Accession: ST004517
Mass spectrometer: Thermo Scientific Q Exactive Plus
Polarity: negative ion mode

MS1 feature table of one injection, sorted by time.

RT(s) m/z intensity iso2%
299 194.0460 1.5e5 -
299 382.1145 4.3e5 3
299 399.1046 3.2e5 4
300 317.1719 1.6e5 -
300 214.8802 1.1e5 -
304 175.0613 1.1e6 1
305 239.1040 2.4e5 -
305 340.1185 2.1e5 -
305 101.0608 2.0e5 -
305 277.1229 1.8e5 -
306 138.0561 3.1e5 -
308 93.0346 1.1e6 -
308 196.0617 9.8e4 -
308 263.1404 1.1e5 -
309 305.0703 2.0e5 -
309 369.1780 1.7e5 -
309 153.0195 5.8e5 -
309 350.1361 1.4e5 -
310 235.0826 1.7e5 -
310 305.0783 1.6e5 -
312 293.1510 1.1e5 -
313 433.1141 1.9e5 -
314 309.1194 2.9e5 -
315 369.0288 2.1e5 -
315 246.1349 1.7e5 -
316 242.9971 1.1e5 -
316 289.0721 1.1e5 -
317 259.0726 1.1e5 -
317 245.0933 9.6e4 -
317 243.1715 2.6e5 -
317 172.0981 2.5e5 -
318 201.0771 3.3e5 -
319 358.1985 3.3e5 -
319 305.0783 1.5e5 -
320 162.0561 7.1e5 -
320 413.0991 5.0e5 -
320 267.0988 4.6e5 -
320 242.0228 2.3e5 31
320 274.0335 2.0e5 -
320 567.2774 1.7e5 8
320 291.0624 1.7e5 -
320 305.9709 1.2e5 -
320 435.0809 1.0e5 -
320 320.0388 9.8e4 -
321 160.0405 1.4e5 -
321 260.1042 1.1e5 -
322 311.0710 1.3e5 -
323 259.1190 1.7e5 -
324 188.0931 1.2e5 -
325 165.0194 6.4e5 -
325 293.1510 3.1e5 -
325 215.0828 2.8e5 -
325 190.0512 1.7e5 -
327 286.1774 1.7e5 -
327 220.0617 1.7e5 -
327 933.9768 1.2e5 -
328 234.0808 3.7e5 -
328 261.0884 2.1e5 -
328 245.0127 1.2e6 5
328 197.0432 1.9e5 -
328 319.0938 1.4e5 -
329 241.1196 1.1e5 -
329 130.0591 8.1e5 -
329 107.0503 3.4e5 -
329 219.0277 2.8e5 -
329 304.9785 1.8e5 -
329 296.9705 1.1e5 24
329 448.0102 1.0e5 -
330 261.1247 6.5e5 -
331 131.0714 5.2e5 -
331 468.2201 1.9e5 -
332 146.9661 4.3e5 -
332 343.1989 1.3e5 -
333 166.0228 2.3e5 -
333 263.1403 1.0e5 -
334 259.0727 1.4e5 -
335 159.0664 5.4e5 -
336 331.1311 4.8e5 -
336 243.1716 4.0e5 -
336 472.2454 2.9e5 -
336 267.1292 2.3e5 -
336 311.0710 1.6e5 -
336 429.2495 1.5e5 -
336 438.1377 1.4e5 -
336 178.0512 1.2e5 -
336 382.1146 7.8e5 3
336 399.1047 1.7e5 -
336 336.1092 1.2e5 -
336 319.0938 1.0e5 -
338 358.1986 4.3e5 2
338 344.1829 2.8e5 -
338 150.0561 2.0e5 -
338 203.0927 1.1e5 -
338 202.1087 1.6e5 -
339 263.1039 6.9e5 -
339 223.1090 2.9e5 -
339 211.0614 2.5e5 -
340 211.0251 1.5e5 -
340 243.1240 9.6e4 -
340 233.0070 2.5e5 -
340 249.9972 2.0e5 -
341 391.1375 3.0e5 3
342 730.8431 9.8e4 -
342 259.1190 2.4e5 -
342 353.1456 1.9e5 -
344 130.0874 3.5e5 -
344 173.0933 1.2e5 -
344 179.0352 4.2e5 -
344 514.1570 1.9e5 5
344 399.1887 9.9e4 -
345 89.0245 1.2e6 -
345 224.0568 1.6e5 -
345 262.1280 1.1e5 -
347 367.1037 3.6e5 -
348 344.1829 6.2e5 2
349 264.0915 1.0e5 -
350 146.9661 3.7e5 -
350 279.1089 3.1e5 -
350 363.1204 2.2e5 -
350 330.1464 1.4e5 -
352 227.1292 1.4e5 -
352 475.2399 1.1e5 -
353 137.0245 4.8e5 -
354 209.0457 3.6e5 -
354 172.0981 2.0e5 -
354 504.1779 1.5e5 -
354 307.0860 1.0e5 -
354 376.1535 9.8e4 -
355 421.1366 9.6e5 3
355 438.1267 3.8e5 2
355 375.1312 2.1e5 -
355 255.0887 1.4e5 -
356 204.0701 3.2e5 5
356 425.1060 3.4e5 9
356 163.0436 1.4e5 -
357 247.1552 1.6e5 -
358 301.1770 2.4e5 -
359 107.0502 2.2e5 -
359 151.0401 1.9e5 -
359 393.1556 1.9e5 -
359 323.1251 1.6e5 -
359 273.1247 1.1e5 -
359 220.0616 4.3e5 -
359 232.0595 2.2e5 -
359 333.1345 1.6e5 -
360 121.0295 9.8e5 -
360 331.1763 6.7e5 -
360 241.1083 3.7e5 -
360 417.2494 3.1e5 -
360 353.1583 2.5e5 -
360 571.3487 2.4e5 -
360 370.1871 2.3e5 -
360 321.1475 1.9e5 32
360 229.0983 5.2e5 -
361 243.1715 5.1e5 -
361 243.0809 4.0e5 5
361 267.0876 2.9e5 -
361 175.0977 1.7e5 -
361 254.1036 8.1e5 -
361 146.9660 4.2e5 -
364 131.0661 1.6e5 -
364 304.9653 1.9e5 18
365 146.9660 4.2e5 -
366 397.1715 1.8e5 -
366 486.2569 1.7e5 -
366 437.1496 1.3e5 -
367 281.1394 2.8e5 -
367 131.0754 1.2e5 -
367 563.1406 1.0e5 -
367 241.1193 1.0e5 -
368 163.0402 3.5e5 -
368 285.1322 1.4e5 -
368 131.0667 1.3e5 -
368 461.1851 1.2e5 -
368 269.1032 3.7e5 -
370 203.0927 1.0e5 -
370 519.2660 1.2e5 -
371 473.2241 1.7e5 -
372 277.1559 1.2e5 -
373 227.1291 8.5e5 -
373 300.1355 6.1e5 2
373 299.1502 2.3e5 -
373 362.1458 1.6e5 8
373 415.1612 1.1e5 -
373 221.0457 2.4e5 -
373 222.0232 1.6e5 -
373 273.0883 9.7e4 -
374 163.0402 3.4e5 -
374 199.0589 4.2e5 -
374 85.0659 3.9e5 -
374 216.0490 2.1e5 -
374 285.1321 1.5e5 -
374 437.1453 1.5e5 -
374 230.9962 1.5e5 -
374 286.1199 1.1e5 -
374 263.1502 9.7e4 -
375 192.0668 5.0e5 -
375 372.2140 1.4e5 -
375 363.1089 1.1e5 -
376 146.9660 4.3e5 -
